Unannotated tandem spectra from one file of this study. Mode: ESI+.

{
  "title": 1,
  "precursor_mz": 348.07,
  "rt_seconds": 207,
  "ions": {"135.9659": 68.6,"232.9992": 21.0,"301.0691": 14.0,"303.0140": 25.7,"304.2403": 22.1,"305.0168": 24.8,"305.9601": 18.9,"329.0948": 100.0,"330.1199": 83.3,"331.1136": 54.7}
}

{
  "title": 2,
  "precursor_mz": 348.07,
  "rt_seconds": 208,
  "ions": {"136.0316": 34.6,"234.9790": 27.4,"287.1578": 12.8,"288.0588": 15.0,"304.0489": 22.9,"305.0869": 14.8,"306.9005": 10.9,"329.0830": 100.0,"330.1321": 64.2,"331.1332": 57.5}
}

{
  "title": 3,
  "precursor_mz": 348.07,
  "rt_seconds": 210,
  "ions": {"135.9732": 55.8,"234.9911": 16.7,"279.0592": 15.6,"287.9716": 12.2,"304.1982": 20.3,"306.2330": 19.9,"307.1562": 16.7,"329.2129": 100.0,"330.0669": 50.8,"331.1208": 64.2}
}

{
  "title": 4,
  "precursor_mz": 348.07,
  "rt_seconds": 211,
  "ions": {"135.9781": 68.9,"166.9057": 28.4,"234.9870": 28.9,"278.8414": 38.8,"280.0107": 34.4,"301.0613": 37.7,"305.0197": 38.0,"329.1176": 100.0,"330.0890": 88.6,"331.0881": 53.4}
}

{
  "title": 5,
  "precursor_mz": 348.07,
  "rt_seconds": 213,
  "ions": {"166.9396": 66.0,"201.8057": 76.6,"235.0348": 45.5,"280.1096": 50.8,"280.9699": 42.9,"287.9624": 63.6,"303.0934": 40.5,"329.0493": 100.0,"330.0150": 81.8,"331.0417": 68.9}
}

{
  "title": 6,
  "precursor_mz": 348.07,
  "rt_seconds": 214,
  "ions": {"166.9443": 31.2,"185.8367": 16.9,"199.9862": 34.6,"201.8255": 100.0,"278.9895": 20.5,"287.8627": 41.6,"289.0199": 19.7,"329.1245": 48.9,"330.0040": 46.5,"331.0832": 32.6}
}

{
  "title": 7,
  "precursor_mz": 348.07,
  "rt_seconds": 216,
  "ions": {"135.9324": 100.0,"185.8985": 19.8,"199.9294": 27.6,"201.8102": 60.2,"232.9823": 14.2,"287.8927": 89.8,"289.0161": 19.8,"329.0338": 43.9,"330.0000": 63.0,"331.0740": 40.4}
}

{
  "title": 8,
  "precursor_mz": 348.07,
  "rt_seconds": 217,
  "ions": {"135.9079": 100.0,"200.0262": 9.2,"232.9782": 17.6,"235.0105": 14.8,"287.9173": 73.7,"288.9518": 11.4,"306.0458": 6.8,"329.0138": 32.6,"329.9792": 43.2,"331.0711": 13.1}
}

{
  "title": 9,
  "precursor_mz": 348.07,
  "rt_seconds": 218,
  "ions": {"135.8934": 100.0,"232.9790": 19.6,"234.9293": 21.3,"287.9158": 59.1,"288.9752": 11.0,"304.1509": 9.4,"305.7892": 8.1,"329.0393": 29.2,"329.9954": 32.3,"331.0566": 14.6}
}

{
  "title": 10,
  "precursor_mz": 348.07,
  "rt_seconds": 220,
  "ions": {"120.8706": 12.9,"135.9503": 100.0,"232.9736": 16.1,"235.0408": 30.8,"288.0069": 38.1,"289.0013": 11.1,"304.0594": 14.2,"329.0227": 49.1,"330.0012": 37.0,"331.0924": 22.2}
}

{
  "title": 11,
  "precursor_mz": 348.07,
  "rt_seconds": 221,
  "ions": {"135.9834": 100.0,"232.9335": 26.1,"234.9627": 32.9,"287.0002": 12.4,"287.9774": 30.7,"304.1712": 19.1,"305.9547": 11.6,"329.0672": 68.7,"329.9829": 45.0,"331.1146": 32.9}
}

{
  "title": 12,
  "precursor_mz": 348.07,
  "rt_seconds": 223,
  "ions": {"135.8776": 100.0,"233.0238": 28.0,"234.9619": 21.8,"287.1701": 13.2,"288.0403": 26.4,"289.0415": 16.0,"304.0757": 15.1,"329.0767": 89.6,"330.0841": 58.7,"331.0962": 44.4}
}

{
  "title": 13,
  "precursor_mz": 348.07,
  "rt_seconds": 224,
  "ions": {"136.0242": 54.9,"233.0103": 20.9,"234.9906": 25.9,"289.0240": 24.5,"303.1182": 19.9,"304.2139": 15.5,"305.1128": 18.2,"329.0544": 100.0,"330.0667": 58.1,"331.1046": 43.3}
}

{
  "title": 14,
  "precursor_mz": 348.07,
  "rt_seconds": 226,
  "ions": {"136.0206": 48.7,"232.9902": 25.5,"235.0014": 20.7,"274.9424": 15.8,"287.1524": 15.2,"306.1169": 27.8,"307.0574": 18.7,"329.0304": 100.0,"330.0829": 53.1,"331.0460": 39.7}
}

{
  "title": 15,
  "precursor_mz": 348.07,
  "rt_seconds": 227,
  "ions": {"136.0342": 50.5,"234.9862": 18.7,"287.0253": 19.6,"301.1033": 10.6,"303.0589": 11.3,"306.0436": 23.2,"307.1372": 15.8,"329.0825": 100.0,"330.0175": 42.2,"331.0914": 36.1}
}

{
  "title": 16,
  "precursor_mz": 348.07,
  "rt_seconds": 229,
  "ions": {"136.0023": 79.2,"235.0206": 28.3,"287.9431": 20.9,"304.2258": 20.3,"305.0716": 24.0,"306.1125": 31.1,"306.9739": 18.7,"329.0871": 100.0,"329.9550": 89.6,"331.0450": 51.9}
}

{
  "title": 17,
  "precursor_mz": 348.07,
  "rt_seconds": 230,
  "ions": {"136.0045": 86.6,"233.1261": 14.0,"234.9976": 16.6,"288.0466": 14.2,"303.0644": 14.8,"304.1940": 21.4,"305.9828": 17.8,"329.0594": 100.0,"330.1087": 69.9,"331.0759": 47.7}
}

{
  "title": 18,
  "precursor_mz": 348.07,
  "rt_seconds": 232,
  "ions": {"135.8851": 99.5,"287.0813": 20.8,"287.9692": 25.8,"303.2260": 20.6,"304.2609": 28.4,"306.0963": 27.1,"307.0886": 39.3,"329.0906": 100.0,"330.0607": 70.0,"330.9797": 62.3}
}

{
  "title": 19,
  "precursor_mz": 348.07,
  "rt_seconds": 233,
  "ions": {"136.0058": 59.0,"275.0350": 19.7,"288.0782": 23.1,"304.1056": 29.2,"305.0602": 18.7,"306.0975": 22.3,"307.0522": 19.4,"329.0790": 100.0,"329.9989": 64.9,"330.9511": 62.5}
}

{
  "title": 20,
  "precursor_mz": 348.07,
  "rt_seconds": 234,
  "ions": {"136.0173": 30.2,"287.0827": 18.0,"288.0407": 16.4,"289.0429": 20.6,"304.1501": 29.8,"306.0034": 26.0,"306.9735": 19.3,"329.1105": 100.0,"330.0915": 76.6,"331.1189": 44.1}
}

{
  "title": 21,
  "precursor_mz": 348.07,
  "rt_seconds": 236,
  "ions": {"135.9939": 19.1,"287.1197": 14.0,"289.1172": 12.2,"291.0850": 13.3,"304.1609": 16.4,"306.0542": 18.0,"307.1358": 14.9,"329.0714": 100.0,"330.1518": 50.3,"331.0328": 40.2}
}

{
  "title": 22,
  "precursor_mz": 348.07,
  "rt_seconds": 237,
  "ions": {"235.0566": 12.2,"287.1931": 13.0,"303.0471": 19.3,"304.1946": 11.9,"305.1295": 22.4,"306.1607": 15.0,"307.1193": 20.0,"329.0850": 100.0,"330.1444": 48.5,"331.1138": 47.2}
}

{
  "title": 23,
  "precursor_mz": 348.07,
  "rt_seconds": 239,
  "ions": {"279.0100": 14.6,"287.1479": 14.9,"303.0710": 19.1,"304.2180": 17.5,"305.1363": 10.3,"306.1258": 17.3,"307.1239": 17.8,"329.0669": 100.0,"330.1285": 59.4,"331.1863": 32.1}
}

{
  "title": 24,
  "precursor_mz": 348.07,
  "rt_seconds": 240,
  "ions": {"287.1611": 16.9,"289.1019": 18.5,"303.1178": 16.4,"304.2113": 18.3,"305.1714": 24.1,"306.1338": 22.3,"307.0418": 29.4,"329.1257": 100.0,"330.0693": 50.7,"331.1258": 52.7}
}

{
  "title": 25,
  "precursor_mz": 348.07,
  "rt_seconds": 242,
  "ions": {"287.2187": 12.3,"291.0813": 12.4,"303.0834": 16.8,"304.1176": 16.7,"305.0614": 11.1,"306.1479": 14.8,"307.0089": 16.1,"329.0760": 100.0,"330.1202": 43.5,"331.1589": 29.2}
}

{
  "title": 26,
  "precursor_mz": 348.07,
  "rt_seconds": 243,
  "ions": {"287.2539": 13.7,"289.0596": 10.4,"301.3022": 8.7,"303.0263": 9.8,"304.3036": 18.8,"306.1120": 18.0,"307.1079": 21.7,"329.1342": 100.0,"330.1974": 32.0,"331.1422": 42.3}
}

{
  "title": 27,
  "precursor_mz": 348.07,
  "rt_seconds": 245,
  "ions": {"277.0205": 16.1,"289.0892": 15.1,"303.1582": 13.9,"304.1752": 16.4,"306.1659": 15.5,"307.1089": 22.8,"319.1460": 11.0,"329.0986": 100.0,"330.0941": 38.8,"331.1571": 37.1}
}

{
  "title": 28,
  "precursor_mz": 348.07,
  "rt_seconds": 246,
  "ions": {"235.0866": 13.7,"289.1324": 9.7,"304.3002": 13.0,"305.0745": 18.1,"306.0489": 20.8,"307.0946": 18.3,"319.1283": 12.0,"329.0676": 100.0,"330.0705": 36.2,"331.1043": 31.3}
}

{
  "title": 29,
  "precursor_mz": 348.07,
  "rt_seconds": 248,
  "ions": {"287.1943": 15.5,"289.2050": 14.0,"303.2451": 17.1,"304.1482": 14.4,"305.0766": 16.4,"306.0891": 22.1,"307.0917": 28.4,"329.0751": 100.0,"330.0801": 41.4,"331.1240": 43.8}
}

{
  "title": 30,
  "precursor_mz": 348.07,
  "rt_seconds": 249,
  "ions": {"289.1298": 17.5,"301.1664": 13.2,"303.0634": 22.6,"304.1801": 14.0,"305.2017": 13.5,"306.1321": 22.5,"307.0840": 35.3,"329.1332": 100.0,"330.1479": 39.7,"331.0522": 47.0}
}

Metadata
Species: Mus musculus
Instrument: LTQ FT
Run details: material: mouse embryo tissue; method: nanoDESI, ion trap MS2
Project: mouse embryo nanoDESI PNAS2013 -- raw Thermo files
MassIVE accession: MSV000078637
